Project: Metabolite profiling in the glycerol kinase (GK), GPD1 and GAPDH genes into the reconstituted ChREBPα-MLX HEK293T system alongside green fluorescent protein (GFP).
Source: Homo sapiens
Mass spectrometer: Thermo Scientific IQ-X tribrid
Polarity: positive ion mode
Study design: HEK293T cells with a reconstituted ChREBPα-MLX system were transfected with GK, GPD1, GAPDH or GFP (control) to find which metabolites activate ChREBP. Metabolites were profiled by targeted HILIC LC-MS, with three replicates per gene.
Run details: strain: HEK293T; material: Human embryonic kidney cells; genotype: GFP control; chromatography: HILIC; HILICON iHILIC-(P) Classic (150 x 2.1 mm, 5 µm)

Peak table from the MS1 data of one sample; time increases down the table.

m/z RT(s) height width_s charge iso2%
242.114 213 1.0e5 7 - -
116.034 213 5.9e4 31 - -
121.966 213 5.6e4 71 - -
352.106 213 5.4e4 28 - -
468.200 213 5.0e4 32 - -
98.024 213 4.9e4 28 - -
339.122 213 4.7e4 26 - -
129.102 213 4.4e4 12 - -
296.030 213 4.1e4 31 - -
310.202 215 6.4e4 121 - -
220.128 216 4.1e5 23 - -
266.991 216 3.4e5 13 - -
172.097 216 2.8e5 10 1 -
312.131 216 2.1e5 15 - -
128.954 216 2.0e5 13 - -
264.082 216 1.9e5 10 - -
248.128 216 1.6e5 18 - -
194.154 216 1.1e5 101 1 -
280.056 216 9.1e4 31 - -
144.928 216 8.1e4 7 - -
217.119 216 8.1e4 28 - -
282.965 216 8.0e4 12 - -
248.994 216 7.5e4 9 - -
405.200 216 7.2e4 34 - -
220.142 216 7.1e4 15 - -
192.087 216 4.6e4 23 - -
326.378 216 4.1e4 4 - -
236.051 216 3.9e4 38 - -
134.120 218 1.8e5 4 - -
171.080 218 7.0e4 12 - -
162.076 219 2.6e5 23 1 -
231.139 219 5.2e4 12 - -
116.107 219 4.1e4 13 - -
180.088 219 4.1e4 15 - -
86.097 221 2.7e5 15 - -
232.136 221 2.0e5 10 1 -
264.145 221 6.8e4 20 - -
238.108 221 6.6e4 16 - -
135.115 221 3.9e4 10 - -
361.215 221 3.6e4 9 - -
76.039 222 5.1e4 61 - -
377.146 224 2.1e5 16 1 -
257.114 224 1.9e5 12 1 -
158.081 224 1.8e5 19 - -
209.129 224 1.7e5 13 1 -
155.082 224 1.4e5 25 - -
266.139 224 8.8e4 16 - -
245.150 224 6.6e4 25 - -
316.151 224 4.4e4 25 - -
123.040 224 4.3e4 25 - -
421.174 224 3.9e4 16 - -
86.060 225 5.1e5 15 - -
99.055 225 2.5e5 34 - -
125.071 225 2.4e5 34 - -
81.045 225 2.4e5 55 - -
146.980 225 1.7e5 67 - -
144.066 225 1.5e5 59 - -
119.090 225 6.4e4 106 - -
257.150 225 6.0e4 83 - -
298.347 225 5.5e4 7 - -
173.092 225 5.2e4 25 - -
159.077 225 5.1e4 93 - -
87.092 225 4.9e4 10 - -
117.066 225 4.7e4 13 - -
227.103 225 4.5e4 35 - -
138.055 225 3.8e4 22 - -
290.197 225 3.7e4 9 - -
155.154 225 3.6e4 82 - -
402.188 225 3.5e4 13 - -
266.991 227 1.1e5 21 - -
233.021 227 5.4e4 6 - -
219.080 230 2.0e5 13 - -
236.128 230 1.3e5 15 - -
195.062 230 7.6e4 16 - -
290.117 230 4.7e4 10 - -
306.077 230 4.1e4 12 - -
100.039 230 3.8e4 34 - -
305.125 231 6.9e5 6 1 -
233.153 231 5.6e5 15 - -
173.081 231 5.0e5 13 - -
289.122 231 4.8e5 7 1 -
158.118 231 4.6e5 13 1 -
203.032 231 3.9e5 10 - -
147.065 231 3.5e5 6 - -
128.071 231 3.0e5 64 1 -
224.074 231 2.6e5 12 1 -
81.045 231 2.5e5 10 - -
306.149 231 2.2e5 6 - -
176.092 231 2.1e5 18 - -
85.029 231 1.8e5 15 - -
295.048 231 1.1e5 6 - -
515.210 231 1.1e5 6 - -
427.037 231 9.7e4 6 - -
343.198 231 8.8e4 70 - -
87.044 231 8.7e4 18 - -
204.123 231 7.5e4 22 - -
290.143 231 7.2e4 6 - -
117.074 231 6.7e4 20 - -
223.027 231 6.7e4 7 - -
384.118 231 6.6e4 7 - -
231.225 231 6.6e4 13 - -
89.060 231 5.9e4 19 - -
211.069 231 5.7e4 4 - -
727.388 231 5.4e4 12 - -
444.063 231 5.4e4 4 - -
71.050 231 4.6e4 9 - -
452.395 231 4.5e4 55 - -
296.065 231 4.1e4 9 - -
151.006 231 4.1e4 10 - -
205.030 231 4.0e4 12 - -
169.134 231 3.8e4 29 - -
149.023 231 3.7e4 52 - -
307.133 232 3.9e5 7 - -
201.053 232 3.6e5 4 - -
174.076 232 3.4e5 7 - -
148.061 232 3.2e5 6 - -
454.186 232 3.0e5 9 - -
272.161 232 2.4e5 7 - -
246.145 232 2.3e5 7 - -
180.077 232 2.3e5 6 - -
196.097 232 2.1e5 6 - -
157.061 232 1.5e5 7 - -
301.176 232 1.5e5 6 - -
346.162 232 1.3e5 9 - -
199.085 232 1.3e5 6 - -
208.064 232 1.3e5 6 - -
323.107 232 1.2e5 9 - -
102.055 232 1.2e5 15 - -
196.058 232 1.2e5 6 - -
205.119 232 1.0e5 12 - -
255.146 232 8.9e4 9 - -
328.151 232 7.7e4 13 - -
368.144 232 6.7e4 20 - -
95.061 234 3.5e5 7 - -
142.063 234 2.3e5 7 - -
78.956 234 1.7e5 9 - -
146.118 234 1.1e5 9 - -
310.129 234 8.5e4 9 - -
160.902 234 7.2e4 7 - -
160.133 234 5.5e4 12 - -
277.101 234 5.0e4 7 - -
96.068 234 4.4e4 6 - -
371.168 235 5.2e5 7 - -
192.025 235 4.8e5 4 - -
164.038 235 4.3e5 6 - -
160.043 235 3.3e5 9 - -
232.137 235 2.5e5 16 - -
631.804 235 2.3e5 7 - -
329.183 235 1.6e5 12 - -
207.998 235 1.5e5 4 - -
250.082 235 1.4e5 6 - -
241.080 235 1.1e5 7 - -
137.059 235 8.2e4 15 - -
280.091 235 6.6e4 10 - -
257.054 235 6.3e4 7 - -
303.167 235 4.5e4 7 - -
601.335 235 3.9e4 30 - -
174.084 235 3.6e4 15 - -
328.097 237 1.4e5 9 - -
422.214 237 1.1e5 12 - -
219.098 237 8.7e4 7 - -
199.145 237 7.7e4 15 - -
350.122 237 7.5e4 9 - -
72.081 237 6.8e4 64 - -
232.180 237 6.7e4 16 - -
248.150 237 5.0e4 11 - -
253.119 237 3.6e4 15 - -
101.071 238 2.7e5 21 - -
114.061 238 2.0e5 8 - -
114.072 238 1.4e5 11 - -
239.149 238 1.2e5 9 - -
201.087 238 9.7e4 12 - -
269.125 238 7.0e4 14 - -
214.144 238 6.6e4 21 - -
182.081 238 5.7e4 8 - -
171.085 238 5.0e4 27 - -
114.075 238 4.3e4 8 - -
366.096 238 4.2e4 6 - -
98.071 240 6.6e5 11 - -
115.063 240 3.7e5 11 1 -
114.068 241 6.2e5 9 1 3
162.022 241 4.4e5 11 1 -
228.122 241 8.7e4 9 - -
325.155 241 7.8e4 9 - -
86.071 241 7.5e4 11 - -
227.139 241 3.7e4 6 - -
132.077 243 4.0e5 6 - -
152.022 243 3.0e5 12 - -
115.087 243 1.3e5 18 - -
250.988 243 9.5e4 6 - -
249.107 243 4.4e4 9 - -
311.128 243 4.0e4 11 - -
279.132 245 7.2e4 8 - -
355.173 245 5.4e4 6 - -
126.066 246 2.6e5 9 - -
186.076 246 1.9e5 8 - -
207.124 246 1.4e5 17 - -
242.114 246 9.1e4 11 - -
250.129 246 6.4e4 8 - -
260.124 246 6.3e4 6 - -
